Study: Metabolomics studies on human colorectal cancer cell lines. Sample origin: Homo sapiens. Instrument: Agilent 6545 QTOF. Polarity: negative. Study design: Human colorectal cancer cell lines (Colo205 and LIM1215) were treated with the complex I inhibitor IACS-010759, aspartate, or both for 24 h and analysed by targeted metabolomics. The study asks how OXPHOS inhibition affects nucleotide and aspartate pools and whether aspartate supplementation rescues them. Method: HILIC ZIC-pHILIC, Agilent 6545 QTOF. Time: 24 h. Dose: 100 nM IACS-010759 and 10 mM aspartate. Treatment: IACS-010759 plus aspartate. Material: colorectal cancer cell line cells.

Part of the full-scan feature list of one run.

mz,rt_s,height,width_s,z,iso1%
89.036,1122,4.1e4,18,1,5
71.024,1122,3.4e4,18,1,5
89.024,1123,8.1e4,18,-,-
134.031,1123,3.7e4,18,-,-
133.014,1123,2.2e6,19,1,3
133.039,1123,3.7e5,5,-,-
115.004,1123,3.2e5,19,1,5
115.016,1123,1.6e5,18,1,6
71.014,1124,7.1e4,18,1,5
565.048,1133,1.1e4,18,1,22
292.891,1156,1.2e4,55,-,-
232.924,1157,5.3e4,63,-,-
136.937,1158,2.4e4,69,-,-
173.957,1163,1.8e4,67,-,-
136.951,1165,1.1e4,68,-,-
232.942,1166,2.6e4,63,-,-
154.962,1166,5.1e4,70,-,-
174.957,1168,1.3e4,67,-,-
172.958,1171,1.6e5,69,-,-
154.947,1171,9.7e4,70,-,-
155.947,1173,1.2e4,66,-,-
172.973,1173,7.7e4,70,-,-
61.989,1175,1.3e4,30,-,-
161.045,1177,2.1e4,21,-,-
179.056,1179,4.1e5,20,1,7
179.071,1179,2.1e5,20,1,7
161.060,1180,1.1e4,21,-,-
87.009,1181,1.2e4,22,-,-
154.062,1206,1.1e4,183,1,10
61.003,1238,1.6e4,98,-,-
160.949,1238,1.9e4,83,-,-
60.993,1239,3.1e4,99,-,-
236.861,1246,1.5e4,70,-,-
191.019,1246,1.1e4,20,-,-
116.959,1248,1.3e4,86,-,-
249.028,1271,3.6e5,5,-,-
249.028,1288,3.6e5,20,-,-
249.023,1319,4.4e5,4,-,-
417.095,1342,1.2e4,42,-,-
352.076,1350,1.5e4,122,-,-
198.954,1354,1.3e4,576,-,-
288.949,1363,1.3e4,134,-,-
417.095,1367,1.4e4,31,-,-
136.951,1378,1.4e4,173,-,-
232.924,1382,6.0e4,159,-,-
233.924,1392,1.1e4,142,-,-
136.937,1392,3.0e4,166,-,-
154.947,1393,1.1e5,174,-,-
155.947,1393,1.4e4,162,-,-
172.958,1394,2.0e5,170,-,-
154.962,1394,6.0e4,173,-,-
232.943,1394,3.1e4,156,-,-
172.973,1398,1.0e5,170,-,-
174.957,1398,1.6e4,164,-,-
249.010,1403,4.3e5,29,-,-
417.095,1405,1.4e4,69,-,-
173.973,1408,1.2e4,164,-,-
292.891,1409,2.0e4,136,-,-
173.957,1415,2.4e4,168,-,-
249.993,1417,2.4e4,52,-,-
350.861,1438,1.3e4,58,1,32
273.883,1442,1.6e4,64,-,-
117.928,1450,1.6e4,53,-,-
176.895,1451,4.3e4,59,-,-
176.911,1451,2.1e4,62,-,-
192.911,1453,1.8e4,60,-,-
116.941,1453,6.4e4,55,-,-
194.922,1455,1.7e5,61,1,17
248.998,1456,4.3e5,20,-,-
194.905,1456,3.4e5,62,-,-
116.928,1456,1.3e5,56,-,-
99.926,1456,2.3e4,60,-,-
99.938,1456,1.2e4,60,-,-
272.882,1457,7.3e4,61,-,-
272.901,1457,3.7e4,60,-,-
195.905,1457,5.2e4,64,-,-
196.906,1457,2.6e4,61,-,-
417.096,1474,1.4e4,16,-,-
249.993,1478,1.1e4,49,-,-
484.902,1492,1.9e4,7,-,-
435.105,1493,1.8e4,17,-,-
484.903,1497,2.1e4,3,-,-
417.096,1500,1.7e4,37,1,25
484.903,1505,2.2e4,7,-,-
407.925,1509,1.8e4,9,-,-
484.902,1515,2.4e4,7,-,-
328.924,1536,2.4e4,154,1,18
407.925,1540,2.0e4,10,-,-
328.944,1555,1.2e4,153,-,-
191.019,1558,1.3e4,147,-,-
407.925,1578,2.7e4,26,-,-
388.914,1578,1.3e4,7,-,-
484.902,1581,4.8e4,14,-,-
562.881,1589,1.2e4,4,-,-
407.925,1590,2.7e4,8,-,-
388.892,1590,2.7e4,162,-,-
588.854,1590,1.2e4,111,-,-
388.914,1609,1.3e4,20,-,-
208.025,1609,1.2e4,141,-,-
407.925,1609,2.7e4,8,-,-
